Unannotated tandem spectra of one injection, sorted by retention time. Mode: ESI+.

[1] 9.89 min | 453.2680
112.1114/7.6
117.0934/12.5
128.0705/12.5
139.9048/6.5
179.1838/12.2
182.1534/7.9
198.1036/13.3
210.1502/9.8
304.0975/8.1
308.2898/13.0
326.3058/10.7
326.3166/10.1
338.2447/9.2
354.2005/15.4
369.1754/8.4
371.1637/100.0
412.2415/12.7
453.2694/27.2

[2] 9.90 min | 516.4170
236.1395/6.0
263.1288/5.1
291.7057/4.8
435.2306/5.1
475.2694/4.2
478.1612/5.0
481.3322/4.2
498.4315/100.0
498.4474/38.7
499.4389/31.9

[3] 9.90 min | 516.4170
133.0871/6.6
176.0489/5.4
180.1075/5.1
223.8681/5.1
296.8364/5.2
323.0577/8.6
335.2029/5.9
345.2372/4.9
411.0309/5.9
428.2342/5.4
434.7725/6.8
451.2798/13.5
498.4292/100.0
498.4596/18.1
499.3050/5.4
499.4265/14.1
499.4449/39.2
509.3047/6.3

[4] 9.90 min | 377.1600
109.0997/4.1
121.1116/5.1
175.1229/5.2
227.2023/100.0
231.1690/4.4
239.1689/7.5
290.8427/4.3
293.2323/5.9
295.9357/4.4
305.1663/4.6
319.1513/9.5
332.2428/5.4
341.2090/10.6
342.2136/13.8

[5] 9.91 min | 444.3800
311.2949/100.0
312.2959/21.1
312.3117/4.1
325.3125/43.7
326.3113/5.6

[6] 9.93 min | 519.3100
117.0960/49.2
121.0680/30.8
175.0323/33.8
192.1474/40.0
210.1194/100.0
249.2059/36.9
302.2208/40.0
308.2143/33.8
324.6981/36.9
351.1575/33.8
358.1569/36.9
397.7523/75.4
408.6908/36.9
423.0745/36.9
434.0563/63.1
482.7833/47.7
502.2379/38.5
516.4304/46.1

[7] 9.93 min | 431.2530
123.0525/41.0
147.0815/42.7
215.1284/41.0
252.1284/68.9
266.1945/95.2
299.0394/45.9
308.1441/41.0
316.2467/64.0
371.2106/41.0
372.1765/49.2
377.3155/73.9
390.1716/42.7
390.2023/59.1
390.2350/41.0
391.1965/41.0
391.2182/100.0
414.2512/41.0
431.2592/70.9

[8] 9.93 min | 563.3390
102.0701/59.7
175.1384/65.1
197.1413/58.0
233.0892/40.3
255.1998/56.4
268.1271/38.7
279.0896/41.9
279.2517/46.8
298.2424/53.2
343.9997/41.9
441.7999/100.0
448.3427/66.1
476.0698/40.3
489.2415/72.6
519.1030/40.3
545.3939/41.9
546.2719/38.7
547.2205/38.7

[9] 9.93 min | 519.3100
85.0650/23.6
118.9856/29.2
148.9246/31.5
149.0620/22.5
151.0010/22.5
237.0499/28.1
310.3158/22.5
352.3143/23.6
374.1263/22.5
381.0158/57.3
391.0981/31.5
397.1894/27.0
398.1197/22.5
413.1271/23.6
429.8883/31.5
477.2736/27.0
485.3088/30.3
502.3100/100.0

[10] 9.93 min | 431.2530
131.0910/33.3
145.1040/56.5
146.1123/40.6
194.0603/53.6
230.1132/33.3
231.1423/40.6
244.1316/29.0
252.1143/27.5
257.1255/27.5
263.2196/36.2
264.1900/78.2
298.1826/29.0
309.1701/43.5
312.3022/100.0
325.0179/29.0
345.2404/27.5
390.2979/37.7
392.0481/34.8

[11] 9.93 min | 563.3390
178.0611/1.9
279.0967/3.9
279.2033/2.0
288.0794/2.2
297.2234/3.4
302.8694/2.3
322.1787/2.4
366.2502/3.7
395.0781/2.5
418.0782/2.1
439.1413/2.2
481.0312/2.2
482.1433/3.2
506.3395/2.0
515.3096/2.1
523.2000/2.3
547.1211/2.2
563.3459/100.0

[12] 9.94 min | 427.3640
324.3262/100.0
324.3387/25.4
325.3309/10.7

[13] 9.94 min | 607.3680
102.0700/96.7
117.9569/26.4
201.0551/28.6
210.9280/25.3
268.9992/90.1
339.1633/26.4
373.1726/29.7
374.7085/39.5
380.7291/28.6
398.0518/36.3
412.1089/31.9
450.2087/25.3
451.0569/48.4
489.1452/31.9
566.1794/25.3
589.3821/26.4
597.7119/100.0
603.7092/31.9

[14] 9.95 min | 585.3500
133.0982/24.4
144.0797/10.1
210.0919/11.4
230.8239/19.4
265.1184/11.0
306.8119/12.6
313.2208/11.4
357.8830/13.1
432.1975/10.1
447.2554/10.5
448.0905/13.5
451.2476/10.5
475.4751/12.6
517.2716/11.8
545.1783/21.5
556.8717/10.1
567.3594/12.6
585.3422/100.0

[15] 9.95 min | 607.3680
89.0622/54.8
175.1442/47.9
221.1158/38.3
223.0872/37.0
231.0966/27.4
296.2490/31.5
311.1469/28.8
335.1460/27.4
340.6747/32.9
346.2618/27.4
371.1725/100.0
392.0870/41.1
434.0040/35.6
491.1775/27.4
509.1148/30.1
516.1494/31.5
565.0045/30.1
566.2056/34.2

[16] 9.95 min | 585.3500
207.0553/26.2
254.1158/40.0
265.0891/50.0
266.0100/26.2
274.1229/27.5
322.2051/33.7
339.1671/33.7
371.1648/28.8
387.2520/50.0
401.2456/28.8
465.2832/76.3
482.1035/32.5
483.9530/26.2
507.2658/28.8
507.3799/26.2
526.2820/100.0
544.1042/45.0
546.2714/38.7

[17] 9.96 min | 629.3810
89.0615/73.9
159.1414/56.5
175.1315/52.2
295.0765/52.2
309.1951/56.5
309.2510/71.7
321.2474/54.3
339.7318/60.9
379.2082/60.9
399.1070/60.9
437.0117/60.9
437.9153/56.5
445.2458/58.7
476.1020/54.3
506.0423/60.9
524.6615/100.0
553.0154/97.8
621.8691/65.2

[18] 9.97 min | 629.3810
100.1146/31.1
133.0973/55.4
135.0732/51.3
180.9995/51.3
225.8575/39.2
295.1569/33.8
343.2249/48.7
421.3037/31.1
431.2216/33.8
451.1873/36.5
526.6638/35.1
580.4764/56.8
581.3676/52.7
607.3761/44.6
607.7408/56.8
611.2522/67.6
612.4160/100.0
620.8438/37.8

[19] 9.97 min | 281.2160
81.0693/100.0
81.0749/60.4
91.0567/64.7
92.0546/78.0
108.9947/39.8
109.1074/53.1
114.1313/39.8
134.0932/63.0
134.0989/51.4
142.9218/69.7
196.1155/64.7
202.0517/73.0
207.0645/41.5
210.1413/48.1
224.1299/39.8
240.1852/46.5
253.1472/46.5
254.1480/39.8

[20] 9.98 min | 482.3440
227.1987/100.0
227.2104/34.9
228.2015/7.1
228.2112/6.9

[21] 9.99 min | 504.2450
105.0824/21.7
186.0878/14.0
242.2080/15.7
298.1118/15.0
317.1678/17.1
337.0190/13.6
339.1564/18.2
339.1722/12.2
381.1091/21.7
381.1253/36.0
422.1448/100.0
423.1042/16.8
423.1341/15.4
424.1385/41.0
424.1516/47.8
429.1709/15.4
463.1688/15.0
464.2295/13.3

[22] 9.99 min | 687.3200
192.0708/5.2
219.1069/5.8
321.2123/6.0
338.2481/4.7
339.1487/23.8
339.1650/38.8
371.1656/100.0
372.1672/9.5
419.8272/8.0
471.8509/5.8
517.1035/4.7
536.3049/5.6
561.2487/5.8
589.1845/7.3
606.3623/6.0
606.4120/6.9
613.3204/5.6
642.2422/5.4

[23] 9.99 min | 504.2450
147.1190/22.2
219.1774/12.6
261.1325/16.9
265.1096/20.3
272.1554/14.0
282.0936/13.5
323.9810/15.5
375.1919/22.2
378.9976/16.4
381.1172/49.8
383.1230/19.8
422.1263/78.5
422.1518/51.2
423.1200/19.3
423.1642/32.9
424.1367/62.4
424.1531/100.0
438.2276/15.9

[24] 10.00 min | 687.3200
164.9282/4.4
339.1511/16.2
339.1628/5.9
371.1640/100.0
373.1814/4.1
461.1498/5.2
490.3980/4.0
491.7741/8.4
530.2272/4.5
603.1666/4.5

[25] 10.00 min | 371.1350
136.0780/56.1
161.1367/80.5
185.0874/56.1
186.0526/56.1
213.0848/58.6
214.8998/82.9
231.1380/65.9
235.1459/100.0
251.1619/87.8
265.1181/68.3
280.2029/51.2
282.0507/51.2
282.1538/51.2
295.1349/51.2
297.2146/80.5
329.3238/56.1
331.1105/73.2
331.2094/95.1

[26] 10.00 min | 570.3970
227.2015/100.0
228.2062/9.5

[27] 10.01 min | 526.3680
227.2018/100.0

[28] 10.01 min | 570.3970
227.2011/100.0
228.2023/7.7

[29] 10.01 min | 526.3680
227.2021/100.0
228.2048/4.1
517.2790/4.9

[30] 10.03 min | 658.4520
133.0874/7.8
227.2021/100.0
228.2047/12.1

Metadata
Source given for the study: cover crops
Preparation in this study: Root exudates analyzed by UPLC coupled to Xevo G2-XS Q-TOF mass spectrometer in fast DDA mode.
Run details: material: root exudate
Data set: CoverCrop RootExudates LCMS/MS DDA
